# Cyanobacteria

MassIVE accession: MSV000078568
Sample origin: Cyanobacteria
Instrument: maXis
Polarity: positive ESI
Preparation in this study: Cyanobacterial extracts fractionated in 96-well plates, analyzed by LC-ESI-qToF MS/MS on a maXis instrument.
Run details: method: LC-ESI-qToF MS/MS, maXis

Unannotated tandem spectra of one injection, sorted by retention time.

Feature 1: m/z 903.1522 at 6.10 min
abundant (> 50 %): 444.0836, 446.0860, 478.0156, 478.0465, 480.0479. less abundant (10–50 %): 414.1427, 442.0738, 445.0911, 447.0862, 448.0879, 450.1179, 452.0344, 454.0327, 474.0172, 476.0148, 477.0190, 479.0209, 479.0480, 481.0506, 482.0468, 484.0699. low abundance (≤ 10 %): 191.0044, 406.0950, 412.1415, 453.0425, 455.0391, 475.0213, 483.0503.

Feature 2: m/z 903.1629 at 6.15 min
abundant (> 50 %): 444.0858, 446.0860, 480.0481. less abundant (10–50 %): 442.0729, 445.0880, 447.0883, 448.0828, 478.0497, 479.0531, 481.0511, 482.0466. low abundance (≤ 10 %): 443.0749, 449.0864, 450.0854, 483.0484, 484.0542.

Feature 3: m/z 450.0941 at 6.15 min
abundant (> 50 %): 448.0836. less abundant (10–50 %): 447.0889. low abundance (≤ 10 %): 191.0028.

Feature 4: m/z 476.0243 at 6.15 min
abundant (> 50 %): 442.0721, 444.0701. less abundant (10–50 %): 443.0760. low abundance (≤ 10 %): 400.0585, 440.0585, 441.0703, 474.0196.

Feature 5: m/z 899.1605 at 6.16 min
abundant (> 50 %): 444.0872, 446.0854, 478.0499, 480.0480. less abundant (10–50 %): 442.0728, 445.0916, 447.0881, 448.0838, 479.0525, 482.0458. low abundance (≤ 10 %): 443.0755, 481.0503.

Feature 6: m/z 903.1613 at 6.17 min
abundant (> 50 %): 444.0847, 446.0851, 480.0469. less abundant (10–50 %): 442.0718, 445.0870, 447.0883, 448.0829, 478.0496, 481.0489, 482.0439. low abundance (≤ 10 %): 443.0754, 449.0846, 479.0516, 483.0488, 484.0441.

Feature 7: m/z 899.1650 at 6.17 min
abundant (> 50 %): 444.0856, 446.0854, 478.0496, 480.0471. less abundant (10–50 %): 442.0723, 445.0897, 448.0830, 479.0522, 481.0491, 482.0441. low abundance (≤ 10 %): 443.0744, 447.0874.

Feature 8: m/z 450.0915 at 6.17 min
abundant (> 50 %): 448.0838. less abundant (10–50 %): 447.0881. low abundance (≤ 10 %): 414.1418.

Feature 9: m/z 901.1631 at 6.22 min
abundant (> 50 %): 444.0818, 446.0833, 478.0474, 480.0447. less abundant (10–50 %): 442.0711, 445.0834, 447.0867, 448.0820, 448.1103, 479.0494, 481.0483, 482.0414. low abundance (≤ 10 %): 412.1408, 443.0732, 449.0872, 450.1113, 483.0444.

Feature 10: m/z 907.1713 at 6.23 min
abundant (> 50 %): 442.0691, 444.0694, 446.0781, 448.1149, 450.1144, 478.0489, 480.0451, 482.0410. less abundant (10–50 %): 412.1386, 414.1382, 424.0362, 443.0745, 445.0737, 447.0869, 448.0893, 449.1160, 451.1176, 452.1098, 456.0623, 479.0493, 481.0474, 483.0450, 484.0417. low abundance (≤ 10 %): 413.1397, 415.1445, 458.0544, 485.0439, 506.0397.

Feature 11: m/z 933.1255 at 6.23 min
abundant (> 50 %): 442.0711, 444.0677, 478.0478, 480.0458. less abundant (10–50 %): 443.0739, 446.0682, 479.0498, 481.0465, 482.0418. low abundance (≤ 10 %): 445.0703, 567.9469.

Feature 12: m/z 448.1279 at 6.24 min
abundant (> 50 %): 368.1107, 412.1402, 446.0851. less abundant (10–50 %): 200.0611, 367.1178, 369.1133, 370.1064, 410.1224, 413.1443, 414.1364, 445.0887. low abundance (≤ 10 %): 113.0179, 196.0639, 222.0516, 240.0204, 271.1015, 290.1266, 326.1009, 328.0999, 362.1268, 366.1131, 404.0395, 409.1490, 411.1225, 414.0856, 415.1415, 418.0803, 420.0138.

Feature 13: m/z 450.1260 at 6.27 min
abundant (> 50 %): 412.1397, 448.1173. less abundant (10–50 %): 370.1086, 414.0872, 414.1382, 416.0853. low abundance (≤ 10 %): 143.0970, 190.0366, 190.9981, 196.0648, 198.0653, 200.0576, 286.3300, 290.1332, 328.0965, 368.1053, 372.1132, 376.1640, 384.0747, 386.0576, 399.1556, 404.0617, 413.1393, 415.1450, 416.1327, 422.0104, 447.0876, 448.0382.

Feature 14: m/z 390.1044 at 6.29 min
abundant (> 50 %): 352.1210, 354.1187, 388.0982. less abundant (10–50 %): 353.1234, 355.1231. low abundance (≤ 10 %): 356.1177.

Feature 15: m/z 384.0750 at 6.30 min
abundant (> 50 %): 352.1198. less abundant (10–50 %): 129.0695, 310.1060, 311.1302, 332.1186, 348.0902, 366.1157. low abundance (≤ 10 %): 109.0973, 133.9674, 178.1196, 195.0354, 198.1748, 200.0565, 207.1129, 219.0611, 254.1414, 267.0918, 287.0990, 318.0880, 330.1209, 331.1264, 349.1073, 350.0949, 351.1048, 365.0728, 366.0769, 370.0742, 382.0548.

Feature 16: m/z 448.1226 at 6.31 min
abundant (> 50 %): 368.1129, 370.1103, 446.0937. less abundant (10–50 %): 127.0291, 198.0625, 200.0593, 290.1272, 296.1255, 326.1008, 366.1158, 367.1233, 369.1179, 371.1137, 412.1202, 414.0876, 445.0950, 446.0287. low abundance (≤ 10 %): 105.0676, 169.1072, 178.0824, 197.0770, 238.0750, 274.1220, 307.0840, 325.1096, 395.0832, 398.6993, 402.0162.

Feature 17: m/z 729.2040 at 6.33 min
abundant (> 50 %): 362.0854, 364.0815, 366.1137, 368.1135. less abundant (10–50 %): 165.0457, 196.0659, 198.0638, 284.0919, 288.1257, 322.0724, 324.1069, 363.0856, 365.0857, 367.1182, 369.1164, 370.1095, 371.1089, 727.4557. low abundance (≤ 10 %): 101.0147, 119.0899, 134.9749, 139.0302, 160.0901, 195.1149, 238.0749, 271.1021, 290.1227, 326.0970.

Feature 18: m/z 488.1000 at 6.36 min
abundant (> 50 %): 486.0493. less abundant (10–50 %): 448.0447, 450.0765, 485.0206. low abundance (≤ 10 %): 376.1311, 378.1304, 412.1088, 414.1010, 447.0453, 449.0445, 449.0859, 450.0428, 451.0790, 452.0765, 454.0721, 459.9781.

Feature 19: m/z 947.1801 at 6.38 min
abundant (> 50 %): 481.9780, 483.9755, 486.0076, 488.0057. less abundant (10–50 %): 412.0700, 444.0096, 446.0080, 447.0099, 448.0060, 448.0361, 450.0375, 479.9807, 482.9815, 484.9781, 487.0104. low abundance (≤ 10 %): 376.0992, 413.0728, 414.0685, 445.0117, 449.0057, 449.0386, 451.0386, 452.0349, 480.9838, 489.0068, 490.0017.

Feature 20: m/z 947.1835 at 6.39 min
abundant (> 50 %): 481.9781, 483.9758, 486.0072. less abundant (10–50 %): 412.0695, 444.0096, 446.0069, 448.0065, 448.0386, 450.0366, 479.9810, 482.9799, 484.0060, 484.9781, 485.0086, 487.0098, 488.0053, 489.0069. low abundance (≤ 10 %): 376.0990, 414.0677, 445.0120, 447.0096, 449.0096, 449.0390, 451.0395, 452.0343, 480.9836, 490.0028.

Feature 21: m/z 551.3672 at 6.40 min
abundant (> 50 %): 479.9801, 481.9810, 483.9770, 484.0118, 486.0033. less abundant (10–50 %): 128.0429, 138.9417, 155.0383, 191.9675, 237.9980, 240.0016, 250.1031, 256.0262, 282.0638, 287.0894, 342.0783, 364.9863, 376.1000, 392.0495, 407.4751, 443.9933, 448.0289, 482.9791, 484.9774, 485.0085, 510.0204, 514.0011, 547.9323.

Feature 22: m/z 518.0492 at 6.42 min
abundant (> 50 %): 480.0215, 482.0187. less abundant (10–50 %): 481.0240, 483.0218, 484.0157, 515.9940. low abundance (≤ 10 %): 443.0383, 444.0509, 446.0422, 485.0171, 486.0112.

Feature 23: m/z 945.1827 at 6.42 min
abundant (> 50 %): 482.0183, 484.0505, 486.0494. less abundant (10–50 %): 412.1051, 414.1032, 444.0483, 446.0455, 448.0777, 450.0759, 480.0227, 483.0205, 484.0207, 485.0543, 487.0504, 488.0456. low abundance (≤ 10 %): 376.1316, 378.1290, 445.0499, 447.0466, 449.0830, 451.0812, 452.0735, 481.0222, 489.0497, 490.0459.

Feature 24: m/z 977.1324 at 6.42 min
abundant (> 50 %): 480.0215, 482.0177, 517.9932. less abundant (10–50 %): 444.0458, 446.0452, 481.0234, 483.0228, 484.0172, 484.0493, 486.0484, 515.9948, 518.9954, 519.9896, 521.9821. low abundance (≤ 10 %): 376.1287, 412.1048, 414.0957, 445.0485, 448.0773, 450.0786, 477.9877, 478.9871, 485.0211, 485.0598, 487.0546, 488.0473, 516.9987, 520.9905.

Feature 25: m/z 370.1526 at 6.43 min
abundant (> 50 %): 162.0703, 162.0920, 196.0494, 326.0490, 334.1390, 368.0927. less abundant (10–50 %): 93.0615, 107.0755, 109.0926, 110.8930, 129.0242, 160.0732, 198.0435, 200.0444, 202.0837, 204.0974, 205.0462, 206.0963, 227.1065, 238.0461, 240.0509, 273.0797, 309.0476, 326.0800, 328.0760, 330.1064, 333.1187, 336.1267.

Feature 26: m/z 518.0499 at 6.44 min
abundant (> 50 %): 480.0660, 482.0638. less abundant (10–50 %): 481.0674, 483.0651, 484.0604, 516.0428. low abundance (≤ 10 %): 485.0627, 486.0580.

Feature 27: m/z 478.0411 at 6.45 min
abundant (> 50 %): 476.0339. less abundant (10–50 %): 444.0847. low abundance (≤ 10 %): 400.0601, 443.0815, 446.0858.

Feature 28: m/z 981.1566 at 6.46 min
abundant (> 50 %): 482.0620, 484.0607, 486.0932, 518.0395, 520.0344, 522.0353. less abundant (10–50 %): 444.0917, 446.0825, 448.0823, 448.1165, 450.1168, 478.0294, 480.0615, 481.0336, 481.0655, 483.0622, 485.0622, 487.0881, 488.0934, 516.0432, 519.0447, 521.0381, 523.0337, 524.0274. low abundance (≤ 10 %): 412.1470, 414.1380, 479.0349, 489.0991.

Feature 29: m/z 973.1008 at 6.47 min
abundant (> 50 %): 480.0645, 482.0623, 518.0386. less abundant (10–50 %): 476.0321, 478.0310, 481.0665, 483.0656, 484.0595, 516.0414, 519.0414, 520.0358, 522.0322. low abundance (≤ 10 %): 444.0882, 446.0849, 477.0346, 479.0344, 485.0622, 486.0545, 517.0443, 521.0381.

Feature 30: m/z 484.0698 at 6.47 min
abundant (> 50 %): 482.0593. less abundant (10–50 %): 444.0876, 446.0854, 447.0869, 448.0844, 481.0305. low abundance (≤ 10 %): 122.0983, 209.1806, 382.8415, 407.6592, 408.1116, 409.1158, 410.1118, 412.1068, 445.0917, 448.1151, 449.0871, 450.1090, 451.1184, 454.0462, 480.0757, 482.2827.

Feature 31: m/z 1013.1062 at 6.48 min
abundant (> 50 %): 480.0651, 482.0619, 518.0383. less abundant (10–50 %): 481.0648, 483.0645, 484.0583, 516.0408, 517.0421, 519.0424, 520.0357, 521.0367, 522.0303. low abundance (≤ 10 %): 444.0896, 485.0604, 486.0561, 487.0649, 523.0349.

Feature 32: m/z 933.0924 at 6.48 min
abundant (> 50 %): 476.0338, 478.0316. less abundant (10–50 %): 477.0365, 479.0341, 480.0280, 482.0606. low abundance (≤ 10 %): 444.0869, 446.0854, 481.0312, 483.0620, 484.0544.

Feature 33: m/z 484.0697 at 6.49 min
abundant (> 50 %): 482.0598. less abundant (10–50 %): 446.0827, 447.0846, 448.0836, 481.0306. low abundance (≤ 10 %): 410.1036, 444.0807, 445.0899, 449.0814.

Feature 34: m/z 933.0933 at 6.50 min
abundant (> 50 %): 476.0327, 478.0296. less abundant (10–50 %): 477.0351, 479.0326, 480.0281, 480.0588, 482.0599. low abundance (≤ 10 %): 444.0853, 446.0821, 481.0337, 483.0592, 484.0569.

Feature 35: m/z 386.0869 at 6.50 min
abundant (> 50 %): 139.0853, 165.1087, 192.0971, 267.1010, 274.1302, 281.2139, 311.1191, 317.8531, 323.1119, 327.2068, 330.1402, 335.2915, 336.8531, 339.0630, 344.0543, 354.1369, 362.2218, 370.1204, 384.1573. less abundant (10–50 %): 258.2822, 303.2394, 324.3269, 352.1227, 361.2188, 384.2356.

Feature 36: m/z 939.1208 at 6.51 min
abundant (> 50 %): 478.0299, 480.0287, 482.0597, 484.0567. less abundant (10–50 %): 444.0866, 446.0836, 476.0300, 479.0308, 480.0597, 481.0325, 481.0624, 483.0624. low abundance (≤ 10 %): 408.1118, 445.0851, 447.0877, 448.0809, 477.0362, 485.0606, 486.0542, 518.0416.

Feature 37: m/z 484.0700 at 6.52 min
abundant (> 50 %): 482.0611. less abundant (10–50 %): 446.0862, 448.0800, 481.0659. low abundance (≤ 10 %): 444.0873, 445.0868, 447.0863, 449.0807, 481.0255.

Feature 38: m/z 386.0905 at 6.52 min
abundant (> 50 %): 107.0858, 177.0081, 195.1101, 197.1280, 229.1935, 248.9956, 280.9604, 283.9138, 314.1314, 325.2155, 325.3171, 328.1400, 333.0650, 347.1067, 349.1045, 371.1551, 371.2394, 382.9767, 383.3195. less abundant (10–50 %): 156.0382, 277.1073, 286.2594, 310.2282, 312.2401, 323.2266, 326.0703, 330.1042, 346.1873.

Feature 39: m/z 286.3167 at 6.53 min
abundant (> 50 %): 120.0775, 141.0262, 150.1505, 151.0542, 154.0458, 165.0680, 166.0744, 167.0428, 187.0089, 192.0956, 195.1129, 209.9867, 212.1408, 221.0328, 222.0578, 229.0187, 238.0146, 239.0191, 247.2432, 248.0011, 249.0302, 256.0195, 257.0077, 265.0073, 278.0756.

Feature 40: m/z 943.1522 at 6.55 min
abundant (> 50 %): 482.0609, 484.0587. less abundant (10–50 %): 444.0867, 445.0902, 446.0863, 448.0815, 480.0633, 481.0661, 483.0634, 485.0612, 486.0544. low abundance (≤ 10 %): 447.0891, 449.0839, 450.0810, 478.0306, 479.0334, 487.0569.

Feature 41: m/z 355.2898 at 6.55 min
abundant (> 50 %): 353.2660. less abundant (10–50 %): 110.9553, 117.0665, 191.0838, 204.0994, 228.0444, 243.9717, 276.1280, 277.0880, 295.1811, 312.9796, 353.4320. low abundance (≤ 10 %): 317.2157.

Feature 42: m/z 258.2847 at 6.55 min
abundant (> 50 %): 258.2807. less abundant (10–50 %): 256.3085. low abundance (≤ 10 %): 123.1163, 129.0944, 131.0898, 136.9137, 141.0667, 159.0085, 165.0683, 165.1552, 176.0063, 176.0776, 177.0058, 181.0374, 186.9984, 201.0430, 214.9215, 221.0184, 223.0558, 238.0254, 240.2679, 255.0560, 256.2716.

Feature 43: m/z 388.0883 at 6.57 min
abundant (> 50 %): 386.0523. low abundance (≤ 10 %): 102.9159, 117.0706, 128.1345, 129.0643, 139.0258, 140.0579, 152.1335, 160.0597, 167.0227, 171.9558, 172.9803, 184.2349, 209.0955, 254.0588, 286.2383, 312.0869, 313.1531, 324.2985, 331.2342, 352.0898, 354.0911, 358.1183, 385.1950, 385.2458, 385.2716, 386.2175, 386.2668.

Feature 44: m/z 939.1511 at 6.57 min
abundant (> 50 %): 444.0539, 446.0515, 480.0252, 482.0254. less abundant (10–50 %): 445.0556, 448.0473, 478.0020, 481.0284, 483.0279, 484.0224. low abundance (≤ 10 %): 447.0537, 475.9948, 479.0020, 485.0244, 486.0209.

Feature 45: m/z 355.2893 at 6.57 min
abundant (> 50 %): 353.2396. less abundant (10–50 %): 105.0553, 119.0384, 119.0796, 143.9830, 158.0193, 187.0359, 195.1180, 204.0328, 244.2362, 262.0317, 271.0772, 279.0648, 279.1745, 313.1742, 335.7517.

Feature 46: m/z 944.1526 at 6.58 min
abundant (> 50 %): 446.0509, 482.0244, 484.0221. less abundant (10–50 %): 444.0534, 445.0573, 447.0551, 448.0494, 480.0241, 481.0263, 483.0273, 485.0253, 486.0194. low abundance (≤ 10 %): 449.0500, 450.0476, 487.0212.

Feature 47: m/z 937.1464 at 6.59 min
abundant (> 50 %): 444.0208, 446.0179, 477.9747, 479.9862, 481.9878. less abundant (10–50 %): 445.0231, 447.0215, 448.0143, 480.9889, 482.9901, 483.9857. low abundance (≤ 10 %): 475.9601, 478.9784, 484.9919.

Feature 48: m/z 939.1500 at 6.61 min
abundant (> 50 %): 444.0210, 446.0183, 477.9779, 479.9856, 481.9878. less abundant (10–50 %): 445.0240, 447.0198, 448.0164, 478.9804, 480.9885, 482.9908, 483.9893, 484.9898. low abundance (≤ 10 %): 485.9880.

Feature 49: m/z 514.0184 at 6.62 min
abundant (> 50 %): 475.9620, 477.9570, 479.9556, 511.9313. less abundant (10–50 %): 476.9638, 478.9607, 480.9532, 481.9874. low abundance (≤ 10 %): 141.0524, 143.0496, 156.0721, 195.0866, 216.9976, 442.0135, 443.0462, 444.0161, 454.4915, 478.0459, 478.1167.

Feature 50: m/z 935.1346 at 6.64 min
abundant (> 50 %): 478.0130, 480.0147. less abundant (10–50 %): 444.0545, 446.0524, 479.0155, 481.0182, 482.0188. low abundance (≤ 10 %): 445.0566, 447.0565, 483.0244, 484.0239.

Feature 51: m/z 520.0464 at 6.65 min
abundant (> 50 %): 479.9893, 482.0214, 517.9967. less abundant (10–50 %): 444.0580, 446.0511, 478.9992, 480.9984, 483.0237, 484.0195, 486.0246, 516.9717, 517.3337, 518.3325. low abundance (≤ 10 %): 141.0632, 158.0719, 176.0987, 259.9678, 392.0177, 410.0729, 441.0418, 447.0537, 457.0287, 461.0174, 462.0164, 485.0245, 487.0054, 489.9949, 517.1505.
